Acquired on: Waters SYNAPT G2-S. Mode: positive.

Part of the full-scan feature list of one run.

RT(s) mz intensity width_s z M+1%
59 256.081 7.9e2 8 - -
59 218.049 6.7e2 6 - -
59 141.018 5.1e2 10 - -
60 178.090 3.2e3 4 - -
60 270.096 1.4e3 4 - -
60 185.092 1.3e3 4 - -
60 548.106 1.1e3 3 - -
60 423.090 1.1e3 5 - -
60 194.117 9.5e2 8 - -
60 212.971 8.2e2 4 - -
60 300.144 6.1e2 4 - -
60 375.223 6.1e2 6 - -
60 205.070 5.7e2 10 - -
60 241.119 5.2e2 9 - -
60 371.010 3.1e2 5 - -
60 180.086 2.8e2 5 - -
61 244.154 1.8e3 5 - -
61 215.139 1.4e3 5 - -
61 270.107 1.4e3 9 - -
61 194.081 1.2e3 4 - -
61 250.074 6.0e2 9 - -
61 347.156 5.5e2 4 - -
61 558.251 5.2e2 4 - -
61 817.331 4.8e2 7 - -
61 221.129 2.8e2 10 - -
62 172.097 4.3e3 4 - -
62 130.087 3.5e3 4 - -
62 126.092 2.6e3 4 - -
62 289.116 2.5e3 3 - -
62 154.086 1.8e3 4 - -
62 223.144 1.8e3 4 - -
62 146.060 1.7e3 4 - -
62 225.123 1.6e3 4 - -
62 343.064 1.1e3 4 - -
62 237.087 1.1e3 4 - -
62 170.093 1.0e3 5 - -
62 652.081 1.0e3 7 - -
62 323.184 9.6e2 4 - -
62 240.087 7.3e2 9 - -
62 238.155 6.9e2 5 - -
62 298.092 6.2e2 5 - -
62 179.118 5.6e2 5 - -
62 206.102 4.8e2 6 - -
62 169.061 4.0e2 6 - -
62 232.140 3.8e2 4 - -
62 144.993 3.0e2 17 - -
63 345.224 1.5e3 4 - -
63 107.050 6.7e2 5 - -
63 151.039 5.7e2 3 - -
63 332.077 5.6e2 5 - -
63 255.095 4.3e2 11 - -
63 438.119 3.3e2 7 - -
63 414.198 3.0e2 7 - -
63 488.200 2.8e2 5 - -
64 144.102 2.4e3 19 - -
64 185.043 2.4e3 7 - -
64 340.063 1.1e3 5 - -
64 215.103 1.1e3 5 - -
64 182.997 9.3e2 5 - -
64 465.710 8.6e2 6 - -
64 257.058 4.7e2 7 - -
64 179.083 4.6e2 9 - -
64 315.032 3.9e2 10 - -
65 346.055 2.3e3 4 - -
65 260.197 2.1e3 4 - -
65 108.045 2.0e3 5 - -
65 616.258 1.9e3 4 - -
65 150.055 1.8e3 5 - -
65 186.076 1.3e3 6 - -
65 659.112 1.1e3 4 - -
65 168.065 1.0e3 9 - -
65 134.027 9.1e2 4 - -
65 122.024 5.3e2 7 - -
65 472.205 3.9e2 7 - -
65 332.067 3.5e2 5 - -
67 132.102 2.2e3 5 - -
67 343.161 1.5e3 4 - -
67 110.060 1.4e3 7 - -
67 159.028 1.1e3 7 - -
67 157.097 1.1e3 5 - -
67 421.084 9.1e2 8 - -
67 259.130 9.0e2 8 - -
67 101.060 6.7e2 7 - -
68 114.067 5.2e3 5 - -
68 653.111 5.1e3 3 - -
68 195.077 2.7e3 7 - -
68 127.039 2.5e3 6 - -
68 669.105 2.3e3 3 - -
68 158.081 2.0e3 5 - -
68 140.082 1.7e3 6 - -
68 412.716 1.6e3 3 - -
68 144.066 1.3e3 5 - -
68 271.140 9.6e2 6 - -
68 125.071 9.0e2 6 - -
68 462.195 8.3e2 3 - -
68 164.986 5.5e2 9 - -
68 244.130 4.7e2 8 - -
68 338.186 3.7e2 7 - -
68 494.221 3.0e2 7 - -
68 362.048 2.8e2 10 - -
68 135.056 2.8e2 5 - -
69 472.232 2.8e3 5 2 53
69 230.114 2.0e3 4 - -
69 210.076 1.2e3 7 - -
69 143.081 1.1e3 3 - -
69 279.160 5.7e2 4 - -
69 204.088 4.1e2 7 - -
69 348.141 3.7e2 6 - -
69 146.081 3.0e2 4 - -
69 422.248 2.9e2 8 - -
70 430.156 4.8e3 4 - -
70 209.129 4.7e3 3 - -
70 100.076 1.0e3 9 - -
70 382.075 6.1e2 4 - -
70 551.082 4.0e2 9 - -
70 464.219 3.8e2 8 - -
70 463.719 3.5e2 5 - -
70 136.922 3.2e2 7 - -
70 304.083 3.2e2 5 - -
70 183.077 2.9e2 7 - -
71 258.133 5.0e3 8 1 13
71 230.139 3.0e3 7 1 15
71 145.050 2.8e3 7 - -
71 233.113 2.8e3 4 - -
71 148.040 2.5e3 4 - -
71 294.154 2.0e3 15 1 26
71 187.108 1.9e3 5 - -
71 345.224 1.3e3 4 - -
71 166.086 1.2e3 5 - -
71 146.060 1.0e3 5 - -
71 176.038 9.8e2 3 - -
71 126.055 9.5e2 11 - -
71 167.032 8.9e2 3 - -
71 316.137 8.6e2 6 - -
71 243.144 8.1e2 6 - -
71 325.151 6.0e2 7 - -
71 295.166 5.4e2 6 - -
71 212.129 3.9e2 10 - -
72 157.097 3.0e3 4 - -
72 199.108 2.9e3 4 - -
72 215.139 2.7e3 4 - -
72 182.080 2.4e3 4 - -
72 156.113 1.6e3 3 - -
72 255.073 1.3e3 6 - -
72 158.118 1.2e3 6 - -
72 382.150 1.1e3 5 - -
72 242.114 1.0e3 4 - -
72 261.144 1.0e3 4 - -
72 164.035 8.6e2 8 - -
72 654.095 8.4e2 3 - -
72 313.149 7.3e2 15 - -
72 202.118 6.8e2 4 - -
72 124.077 5.9e2 5 - -
72 501.229 5.6e2 6 - -
73 152.057 4.5e3 4 - -
73 288.203 2.7e3 6 - -
73 147.046 1.5e3 4 - -
73 137.060 1.4e3 6 - -
73 436.198 1.1e3 4 - -
73 514.746 9.4e2 4 - -
73 152.034 8.4e2 4 - -
73 212.053 7.9e2 3 - -
73 290.125 5.5e2 11 - -
73 114.055 5.3e2 9 - -
74 257.113 5.3e3 4 - -
74 198.075 2.5e3 5 - -
74 343.161 1.8e3 5 - -
74 636.084 1.8e3 4 - -
74 503.294 1.4e3 3 - -
74 240.086 9.7e2 4 - -
74 212.103 9.6e2 4 - -
75 221.092 3.9e3 3 - -
75 175.087 3.9e3 3 - -
75 265.085 2.8e3 3 - -
75 301.139 2.0e3 5 - -
75 356.193 1.7e3 6 - -
75 151.087 1.4e3 4 - -
75 218.103 9.5e2 5 - -
75 168.065 9.4e2 5 - -
75 171.077 6.9e2 5 - -
75 169.060 4.0e2 8 - -
75 400.182 3.8e2 6 - -
76 254.110 3.4e3 4 - -
76 215.103 2.5e3 3 - -
76 128.071 2.5e3 4 - -
76 127.087 2.0e3 4 - -
76 303.070 1.8e3 5 - -
76 486.222 7.8e2 3 - -
76 204.066 4.5e2 6 - -
76 302.133 3.5e2 16 - -
77 192.033 4.6e3 3 - -
77 256.081 3.6e3 4 - -
77 240.036 2.0e3 5 - -
77 173.092 1.9e3 3 - -
77 262.018 1.3e3 3 - -
77 121.065 7.9e2 9 - -
77 478.188 6.7e2 8 - -
77 600.262 6.0e2 5 - -
77 119.017 4.7e2 7 - -
78 542.256 4.1e3 3 1 38
